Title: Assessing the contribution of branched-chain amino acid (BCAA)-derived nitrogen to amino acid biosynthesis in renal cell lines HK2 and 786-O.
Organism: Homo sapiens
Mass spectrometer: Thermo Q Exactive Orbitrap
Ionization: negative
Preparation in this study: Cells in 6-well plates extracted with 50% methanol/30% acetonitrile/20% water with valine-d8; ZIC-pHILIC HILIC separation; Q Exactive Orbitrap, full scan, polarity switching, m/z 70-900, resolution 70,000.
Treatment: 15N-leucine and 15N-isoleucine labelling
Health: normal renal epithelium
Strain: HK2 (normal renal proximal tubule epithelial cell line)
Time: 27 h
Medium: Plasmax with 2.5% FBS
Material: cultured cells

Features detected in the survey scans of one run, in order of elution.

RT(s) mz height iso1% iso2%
641 338.059 1.8e5 - -
641 543.113 1.7e5 - -
641 201.981 1.6e5 - -
641 243.061 1.4e5 - -
641 359.044 1.3e5 - -
641 236.976 1.3e5 - -
641 192.022 5.6e4 - -
642 521.131 7.1e5 31 -
642 204.050 4.8e5 - -
642 267.071 3.6e5 - -
642 262.069 3.0e5 - -
642 684.082 2.4e5 47 -
642 221.181 2.3e5 - -
642 565.095 1.4e5 - -
642 111.008 1.2e5 - -
642 173.045 1.0e5 - -
642 213.078 1.0e5 - -
644 302.098 3.6e5 - -
644 361.101 2.7e5 - -
644 397.987 2.7e5 - -
644 215.960 1.3e5 - -
644 157.050 1.1e5 - -
644 104.060 9.8e4 - -
644 199.133 9.0e4 - -
644 379.976 9.0e4 - -
644 265.082 8.8e4 - -
644 184.061 7.8e4 - -
645 125.900 5.5e5 - -
645 383.083 4.6e5 - -
645 471.103 1.9e5 - -
645 429.103 1.9e5 - -
645 451.085 1.4e5 - -
645 102.064 1.1e5 - -
645 574.099 1.0e5 - -
645 240.044 9.8e4 - -
645 75.008 8.2e4 - -
645 398.985 7.3e4 - -
646 105.936 6.6e5 - -
646 320.010 6.2e5 - -
646 388.013 3.7e5 - -
646 225.098 2.6e5 - -
646 134.061 2.2e5 - -
646 215.045 1.8e5 - -
646 321.007 1.7e5 - -
646 195.905 1.4e5 - -
646 94.993 1.4e5 - -
646 203.834 1.2e5 - -
646 99.925 8.2e4 - -
646 140.011 7.5e4 - -
646 130.095 6.2e4 - -
647 236.030 6.3e5 - -
647 131.047 3.3e5 - -
647 272.882 1.5e5 - -
647 235.953 1.3e5 - -
647 405.064 1.3e5 - -
647 78.957 1.3e5 - -
647 465.989 1.1e5 - -
647 171.102 1.1e5 - -
647 384.080 8.5e4 - -
647 329.123 7.2e4 - -
647 168.049 7.1e4 - -
647 116.934 6.8e4 - -
649 121.040 5.7e5 - -
649 147.029 4.3e5 - -
649 133.014 1.6e5 - -
649 318.021 9.9e4 - -
649 88.004 7.6e4 - -
649 143.034 7.4e4 - -
649 412.031 6.3e4 - -
650 301.064 4.3e5 - -
650 297.046 2.0e5 - -
650 302.061 1.6e5 - -
650 216.830 1.1e5 - -
650 343.075 9.8e4 - -
650 155.107 7.9e4 - -
650 221.149 7.8e4 - -
650 131.034 7.3e4 - -
651 135.081 1.3e5 - -
653 174.028 3.7e5 - -
653 114.936 1.4e5 - -
653 371.069 1.1e5 - -
653 345.028 7.2e4 - -
654 175.030 3.1e5 - -
654 369.067 1.5e5 - -
654 113.037 1.2e5 - -
654 99.925 1.2e5 - -
655 89.037 7.7e5 - -
655 349.088 2.1e5 - -
655 163.061 1.5e5 - -
655 262.972 1.0e5 - -
655 227.201 9.9e4 - -
655 461.095 8.0e4 - -
655 478.064 5.4e4 - -
656 112.040 8.4e5 - -
656 273.965 4.0e5 - -
656 157.027 1.8e5 - -
656 442.067 1.4e5 - -
656 343.124 5.4e4 - -
657 288.046 7.1e5 - -
657 329.060 4.9e5 - -
657 155.009 4.8e5 - -
657 196.022 4.5e5 - -
657 115.016 3.6e5 - -
657 107.934 3.2e5 - -
657 187.987 2.7e5 - -
657 330.056 1.8e5 - -
657 194.004 1.6e5 - -
657 89.043 1.3e5 - -
657 173.009 1.1e5 - -
657 265.067 1.1e5 - -
657 464.049 1.0e5 - -
659 84.009 6.6e5 - -
659 174.050 6.1e5 - -
659 76.970 3.4e5 - -
659 174.021 2.9e5 - -
659 160.061 1.5e5 - -
659 94.993 1.2e5 - -
659 216.012 1.1e5 - -
659 483.076 1.1e5 47 -
659 425.982 1.0e5 - -
659 172.010 9.2e4 - -
659 310.028 8.6e4 - -
660 132.025 2.7e5 - -
660 272.053 2.5e5 - -
660 309.031 2.2e5 - -
660 115.920 1.7e5 - -
660 196.070 1.6e5 - -
660 331.013 1.4e5 - -
660 154.087 1.4e5 - -
660 92.021 1.1e5 - -
661 132.046 1.8e5 - -
661 382.549 1.6e5 40 -
661 132.015 1.5e5 - -
663 305.994 2.7e5 - -
663 468.127 1.1e5 - -
663 132.050 7.5e4 - -
663 243.098 7.4e4 - -
665 383.972 1.7e5 - -
665 114.936 1.2e5 - -
665 122.032 9.2e4 - -
665 306.992 6.8e4 - -
666 104.035 3.6e5 - -
666 320.010 1.6e5 - -
666 474.145 1.0e5 - -
666 217.082 9.0e4 - -
666 259.975 8.0e4 - -
666 259.017 7.8e4 - -
666 129.038 7.0e4 - -
666 216.830 6.8e4 - -
666 143.034 6.2e4 - -
666 94.964 5.6e4 - -
666 397.987 5.5e4 - -
666 384.970 5.4e4 - -
668 217.007 2.3e5 - -
668 129.032 1.9e5 - -
668 133.014 1.4e5 - -
668 86.024 7.6e4 - -
668 337.077 7.5e4 - -
668 218.004 6.3e4 - -
668 247.093 6.2e4 - -
668 208.019 5.3e4 - -
669 343.090 1.3e5 - -
669 231.023 8.8e4 - -
669 219.163 8.3e4 - -
669 348.053 6.7e4 - -
669 141.923 5.9e4 - -
670 95.961 9.4e4 - -
670 256.235 7.4e4 - -
671 144.975 3.6e5 - -
671 122.985 3.3e5 - -
671 78.959 3.1e5 - -
671 129.055 2.4e5 - -
671 404.103 2.0e5 - -
671 117.055 7.9e4 - -
671 146.040 6.3e4 - -
673 117.019 4.8e5 - -
673 95.980 4.7e5 - -
673 133.014 1.5e5 - -
673 341.108 9.3e4 - -
673 88.048 7.1e4 - -
673 136.962 6.7e4 - -
674 104.035 8.0e5 - -
674 154.027 4.7e5 - -
674 154.062 4.4e5 7 -
674 228.063 2.0e5 - -
674 226.048 1.3e5 - -
674 96.984 1.0e5 - -
674 266.040 7.0e4 - -
674 427.124 6.0e4 - -
675 76.970 3.8e5 - -
675 122.985 3.7e5 - -
675 168.042 2.1e5 - -
675 278.000 2.0e5 - -
675 240.143 1.2e5 - -
675 180.951 1.2e5 - -
675 307.114 6.6e4 - -
676 144.975 3.8e5 - -
676 195.050 3.5e5 9 -
676 125.900 3.3e5 - -
676 78.959 3.3e5 - -
676 118.051 3.0e5 - -
676 154.036 1.1e5 - -
676 280.035 8.3e4 - -
676 242.079 8.2e4 - -
676 449.106 5.8e4 - -
676 149.045 5.8e4 - -
676 93.019 5.4e4 - -
678 334.125 5.7e5 13 -
678 152.011 3.4e5 - -
678 118.951 1.0e5 - -
678 277.144 5.5e4 - -
678 350.022 5.5e4 - -
678 75.008 5.4e4 - -
679 96.977 3.6e5 - -
679 169.098 3.6e5 - -
679 146.965 3.2e5 - -
679 99.008 9.2e4 - -
679 120.045 8.3e4 - -
679 372.004 5.5e4 - -
680 229.082 1.2e5 - -
682 144.975 4.2e5 - -
682 78.959 2.7e5 - -
682 300.048 1.2e5 - -
682 159.066 9.0e4 - -
682 393.986 6.6e4 - -
683 173.957 7.6e5 15 -
683 155.946 1.4e5 - -
683 103.003 1.3e5 - -
683 253.049 1.3e5 - -
683 219.186 8.8e4 - -
683 145.050 8.0e4 - -
683 294.903 7.2e4 - -
683 211.133 6.9e4 - -
683 264.160 6.0e4 - -
684 193.035 7.8e5 8 -
684 95.980 4.9e5 - -
684 164.035 2.7e5 - -
684 313.930 2.2e5 17 -
684 310.901 1.0e5 - -
684 188.939 9.9e4 - -
684 222.914 9.1e4 - -
684 334.895 7.2e4 - -
684 140.978 6.8e4 - -
684 328.878 5.8e4 - -
684 244.033 5.7e4 - -
684 133.086 5.4e4 - -
684 127.040 5.4e4 - -
685 228.931 2.3e5 - -
685 103.040 2.0e5 - -
685 233.923 1.7e5 - -
685 280.103 1.2e5 - -
685 140.919 1.1e5 - -
685 113.024 9.2e4 - -
685 94.977 7.6e4 - -
685 292.891 7.0e4 - -
685 262.906 6.5e4 - -
685 172.950 5.9e4 - -
687 281.150 1.3e5 - -
687 167.057 6.2e4 - -
688 208.934 8.3e5 - -
688 124.007 5.9e5 - -
688 132.867 4.9e5 - -
688 210.931 3.1e5 - -
688 134.865 3.0e5 - -
688 98.967 2.5e5 - -
688 611.143 2.3e5 - -
688 286.911 2.0e5 - -
688 145.061 1.6e5 - -
688 288.908 1.3e5 - -
688 135.970 1.1e5 - -
688 170.082 9.9e4 - -
688 156.066 9.6e4 - -
688 131.046 9.5e4 - -
688 227.936 7.9e4 - -
688 94.030 7.0e4 - -
689 284.098 1.9e5 - -
689 178.814 8.4e4 - -
689 262.144 8.3e4 - -
690 487.099 6.6e5 19 -
690 134.047 5.7e5 - -
690 293.175 3.8e5 23 -
690 80.916 1.8e5 - -
690 78.919 1.6e5 - -
690 117.928 1.6e5 - -
690 259.021 1.4e5 - -
690 166.995 1.1e5 - -
690 234.921 9.5e4 - -
690 323.027 6.3e4 - -
690 261.977 5.6e4 - -
690 176.817 5.5e4 - -
692 99.008 3.1e5 - -
692 221.011 3.0e5 - -
692 239.022 2.1e5 - -
692 349.161 2.0e5 - -
692 162.959 1.9e5 - -
692 225.061 1.5e5 - -
692 428.025 1.2e5 - -
692 263.037 1.0e5 - -
692 298.113 9.7e4 - -
692 235.013 8.8e4 - -
692 257.033 7.6e4 - -
692 131.035 7.1e4 - -
692 171.040 7.1e4 - -
692 180.066 6.7e4 - -
692 238.108 6.3e4 - -
692 219.048 6.0e4 - -
692 206.949 5.8e4 - -
693 105.936 6.2e5 - -
693 258.981 5.1e5 - -
693 260.979 4.9e5 - -
693 201.037 3.0e5 - -
693 125.024 2.2e5 - -
693 141.019 1.3e5 - -
693 239.076 1.2e5 - -
693 135.029 1.1e5 - -
693 316.999 1.1e5 - -
693 159.029 9.9e4 - -
693 114.934 7.3e4 - -
693 245.027 6.9e4 - -
693 298.989 5.4e4 - -
694 125.900 3.5e5 - -
694 417.187 3.2e5 25 -
694 278.980 3.1e5 14 -
694 238.127 2.2e5 - -
694 367.104 1.9e5 - -
694 396.114 1.2e5 - -
694 179.079 9.7e4 - -
694 241.030 9.5e4 - -
694 177.040 7.9e4 - -
694 473.238 7.2e4 - -
694 214.070 6.3e4 - -
694 144.030 5.8e4 - -
694 139.975 5.7e4 - -
695 429.057 3.2e5 - -
695 102.027 2.1e5 - -
695 188.092 2.0e5 - -
695 650.037 1.0e5 - -
695 344.975 9.0e4 - -
695 145.020 8.6e4 - -
695 456.037 6.5e4 - -
695 144.995 6.5e4 - -
695 148.046 5.7e4 - -
697 146.017 8.2e5 - -
697 258.037 6.2e5 7 -
697 628.055 5.7e5 27 7
697 283.029 3.6e5 - -
697 239.016 3.0e5 - -
697 203.067 2.2e5 - -
697 147.018 1.7e5 - -
697 346.055 1.2e5 - -
697 145.008 1.1e5 - -
697 145.009 9.4e4 - -
697 199.969 9.4e4 - -
697 274.104 9.1e4 - -
697 219.163 8.7e4 - -
697 282.032 8.0e4 - -
697 396.956 7.6e4 - -
697 173.045 7.4e4 - -
697 136.991 6.7e4 - -
697 145.031 5.5e4 - -
698 170.996 6.1e5 - -
698 361.006 5.5e5 10 -
698 174.946 2.9e5 - -
698 253.049 1.7e5 - -
698 94.993 1.5e5 - -
698 393.094 1.3e5 - -
698 360.010 1.3e5 - -
698 412.073 1.2e5 - -
698 338.987 1.1e5 - -
698 438.983 9.2e4 - -
698 160.024 8.5e4 - -
698 434.054 8.1e4 - -
698 349.053 7.8e4 - -
698 318.978 7.5e4 - -
698 415.076 7.1e4 - -
698 476.073 6.3e4 - -
698 632.070 6.3e4 - -
698 190.035 6.2e4 - -
698 329.123 5.3e4 - -
699 103.999 7.3e5 - -
699 228.957 2.5e5 - -
699 342.955 2.3e5 - -
699 402.921 2.1e5 - -
699 268.915 1.6e5 - -
699 313.043 1.2e5 - -
699 325.944 1.2e5 - -
699 242.103 9.9e4 - -
699 380.026 9.6e4 - -
699 157.050 9.2e4 - -
699 384.911 8.3e4 - -
699 201.016 7.9e4 - -
699 315.011 7.6e4 - -
699 231.998 7.5e4 - -
699 247.975 7.2e4 - -
699 175.024 7.1e4 - -
699 184.061 6.8e4 - -
699 298.069 6.6e4 - -
699 304.060 6.3e4 - -
699 305.044 6.2e4 - -
699 163.024 6.2e4 - -
